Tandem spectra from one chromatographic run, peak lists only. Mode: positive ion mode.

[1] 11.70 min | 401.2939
57.071 23
74.097 999
147.185 46
183.162 112
216.924 129
303.337 40
395.377 21

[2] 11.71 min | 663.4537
55.028 38
57.071 267
67.063 21
74.097 38
147.117 34
224.245 21
251.047 42
327.078 430
383.141 567
439.203 618
495.183 34
495.266 999
495.389 27
551.328 392
607.391 84
639.042 20
663.458 78

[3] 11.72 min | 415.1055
55.056 26
80.948 276
96.002 32
109.861 29
196.032 32
217.067 30
220.151 104
227.006 28
357.106 26
357.147 999
357.199 38
398.173 33

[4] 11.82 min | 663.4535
55.028 45
57.071 211
71.925 23
74.097 65
136.158 24
202.084 22
218.053 59
218.077 51
251.048 37
303.338 27
327.078 301
336.275 26
383.141 459
439.203 657
495.182 34
495.266 999
551.328 424
607.390 92
663.459 86

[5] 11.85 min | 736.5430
57.071 121
74.097 999
216.984 28
383.141 36
439.203 66
495.266 105
551.328 56
607.392 41

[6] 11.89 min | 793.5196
56.895 34
74.097 407
96.079 46
144.843 36
198.975 40
204.137 35
303.335 65
335.165 999
357.147 64
376.194 158
679.505 40

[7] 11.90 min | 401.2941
57.071 22
74.097 999
80.948 46
129.988 61
147.186 50
183.162 136
216.873 147
270.164 20
303.331 41

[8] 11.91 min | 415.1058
76.964 27
80.948 235
357.147 999
398.172 41

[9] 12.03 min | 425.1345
66.977 24
74.097 27
107.096 21
184.091 28
216.961 137
303.314 34
303.348 32
357.147 999
398.173 45

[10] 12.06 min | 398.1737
74.097 147
216.915 88
216.941 324
274.068 57
357.147 999

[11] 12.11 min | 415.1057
65.884 52
70.882 47
74.097 54
80.948 263
84.036 47
218.986 86
219.011 137
357.147 999

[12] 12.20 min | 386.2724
57.071 164
74.097 999
169.936 49
303.315 89

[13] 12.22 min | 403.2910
53.953 40
57.071 41
74.097 999
89.984 39
183.163 104
216.996 312
270.088 48
303.310 56
303.344 50

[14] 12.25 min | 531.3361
59.042 268
74.097 448
303.314 615
349.182 999
454.886 318

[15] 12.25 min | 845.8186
74.097 107
154.122 67
171.149 69
210.162 22
210.185 999
210.209 22
227.212 275
303.337 26
474.434 81
491.455 101

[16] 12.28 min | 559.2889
90.977 53
142.938 129
303.312 66
303.349 69
439.338 126
559.289 999

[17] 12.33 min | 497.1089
80.948 132
90.977 42
170.157 42
261.151 47
298.836 47
303.314 58
303.347 88
371.162 999
412.186 106

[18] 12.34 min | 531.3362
55.064 257
64.978 333
74.097 999
276.802 296
349.179 685

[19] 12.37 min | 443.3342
97.924 36
117.838 33
141.878 36
171.013 40
185.029 131
221.077 37
225.833 38
303.331 62
390.024 39
443.336 999

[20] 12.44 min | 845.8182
71.933 28
74.097 109
154.123 65
210.164 24
210.185 999
227.212 324
303.338 30
371.163 47
474.432 88
491.456 85

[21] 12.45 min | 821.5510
74.097 341
96.079 41
133.972 36
349.181 999
390.207 160
524.283 40

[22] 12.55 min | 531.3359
74.097 851
90.977 564
248.953 318
255.005 327
303.314 582
303.349 403
349.180 999

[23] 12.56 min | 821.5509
74.097 392
164.182 39
349.180 999
390.207 174
502.477 49
509.572 48
645.193 47

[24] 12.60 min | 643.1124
50.968 24
58.951 21
74.097 47
90.977 99
158.965 38
216.998 158
303.310 29
303.345 33
371.163 999
412.189 45
439.151 129

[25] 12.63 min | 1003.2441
88.006 50
116.885 50
303.323 140
371.164 108
1003.245 999

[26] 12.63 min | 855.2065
74.097 25
91.058 24
95.021 44
134.042 23
216.786 22
217.230 127
217.256 50
260.765 20
303.313 25
371.162 114
719.334 55
855.207 999

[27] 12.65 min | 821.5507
74.097 400
178.957 49
184.788 46
195.815 43
277.110 46
291.688 45
303.337 52
349.138 78
349.181 999
390.208 109
417.995 49
485.572 44
598.507 41

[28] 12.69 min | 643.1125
74.097 41
82.033 20
90.937 21
90.977 117
96.103 22
158.964 48
218.181 81
218.207 54
303.332 27
305.186 25
371.163 999
371.216 30
412.191 57
439.149 107
457.706 31
566.995 28
622.981 25

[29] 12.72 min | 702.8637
74.097 73
80.948 64
90.977 654
129.988 183
158.964 646
197.975 75
226.952 999
257.921 54
303.324 133
362.926 59
371.164 310
554.195 54

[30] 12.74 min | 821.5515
74.097 398
122.999 47
131.123 48
217.009 319
303.319 79
349.181 999
390.207 152

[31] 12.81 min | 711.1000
90.977 107
158.964 41
192.181 21
224.248 33
291.723 31
371.163 999
371.216 38
412.185 28
439.151 220

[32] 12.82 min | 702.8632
72.048 49
90.977 732
129.987 155
158.964 617
224.255 66
226.951 999
315.742 61
371.162 441
373.161 69
431.106 53
522.846 58

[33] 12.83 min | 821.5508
66.020 35
74.097 343
115.001 31
178.827 34
218.193 177
237.737 34
246.208 36
303.326 54
349.132 39
349.181 999
349.222 31
390.206 108

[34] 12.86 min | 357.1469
172.799 54
218.805 237
264.988 57
357.147 999

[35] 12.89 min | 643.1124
74.097 42
90.977 118
158.964 41
371.163 999
412.188 45
439.151 104

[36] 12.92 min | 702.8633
51.969 32
74.097 36
90.977 716
125.060 43
129.988 81
158.964 625
166.866 39
212.950 38
226.951 999
294.939 60
303.313 67
303.346 50
371.162 264
373.163 40
439.146 44
547.736 39
690.759 38

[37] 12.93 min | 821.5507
74.097 375
75.924 61
117.840 70
129.987 76
217.928 230
349.181 999
390.208 170
637.575 76
705.971 71

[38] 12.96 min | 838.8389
74.097 76
90.977 480
128.070 70
129.988 112
147.851 65
158.964 497
175.178 62
197.075 59
218.791 110
218.815 122
226.951 999
244.045 65
362.924 172
371.163 225
385.288 65
694.338 64

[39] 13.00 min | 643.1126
53.965 21
54.942 22
74.097 37
90.977 111
149.153 22
190.893 25
207.199 21
224.264 42
226.952 22
371.122 24
371.163 999
412.190 37
439.149 102

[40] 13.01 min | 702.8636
80.948 30
90.977 733
129.988 106
158.964 637
226.952 999
256.051 42
265.963 53
267.257 30
303.332 93
362.925 60
371.163 177
439.153 41
510.507 37
533.371 31

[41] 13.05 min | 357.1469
57.962 59
217.798 157
217.824 151
357.147 999

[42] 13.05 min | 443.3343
74.097 52
80.948 36
148.148 32
162.943 35
216.834 159
216.861 103
303.331 75
368.972 33
385.175 46
443.336 999

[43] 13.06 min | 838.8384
74.097 60
90.977 519
129.988 145
158.964 525
226.952 999
233.009 45
265.962 83
272.102 48
294.938 58
362.926 181
371.161 109
430.914 53
675.690 48
702.558 51

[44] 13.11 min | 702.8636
90.977 808
129.988 115
131.944 28
136.074 32
158.964 694
224.257 54
226.951 999
284.882 36
284.958 31
362.926 47
371.163 135

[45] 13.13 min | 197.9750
62.982 999
85.999 127
90.977 106
129.988 693
142.159 354

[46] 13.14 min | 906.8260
74.097 66
90.977 473
91.916 46
129.988 111
155.892 56
158.964 443
226.951 999
265.962 54
291.678 59
303.307 87
303.345 111
362.927 219
371.161 103
430.912 68
439.355 55
693.917 60
804.043 60

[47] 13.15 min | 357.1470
132.968 65
216.990 151
217.015 344
220.279 66
303.315 111
303.349 69
357.147 999

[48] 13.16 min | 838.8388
90.977 470
96.872 38
113.105 37
129.988 107
158.964 411
197.975 42
226.952 999
265.962 84
303.327 97
362.927 148
371.163 71
466.934 37
711.847 38

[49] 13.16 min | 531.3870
59.042 47
74.097 117
90.977 67
158.963 55
319.957 44
349.181 117
531.387 999

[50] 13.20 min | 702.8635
74.097 26
90.977 679
129.988 79
156.834 25
158.964 569
192.086 24
224.258 46
226.952 999
265.963 33
294.942 35
362.925 39
371.163 146
373.160 42

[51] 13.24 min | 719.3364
74.097 21
90.977 62
141.030 22
142.938 40
147.954 23
158.964 27
224.256 34
311.127 142
371.163 999
379.114 36
412.186 48
435.182 26
719.338 113

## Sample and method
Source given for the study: environmental samples
Instrument: Q Exactive HF
Preparation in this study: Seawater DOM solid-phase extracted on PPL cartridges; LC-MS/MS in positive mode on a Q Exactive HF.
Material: seawater dissolved organic matter
Method: LC-MS/MS positive mode, Q Exactive HF
Extract: PPL solid-phase extraction
Setting: ocean cast 12
Data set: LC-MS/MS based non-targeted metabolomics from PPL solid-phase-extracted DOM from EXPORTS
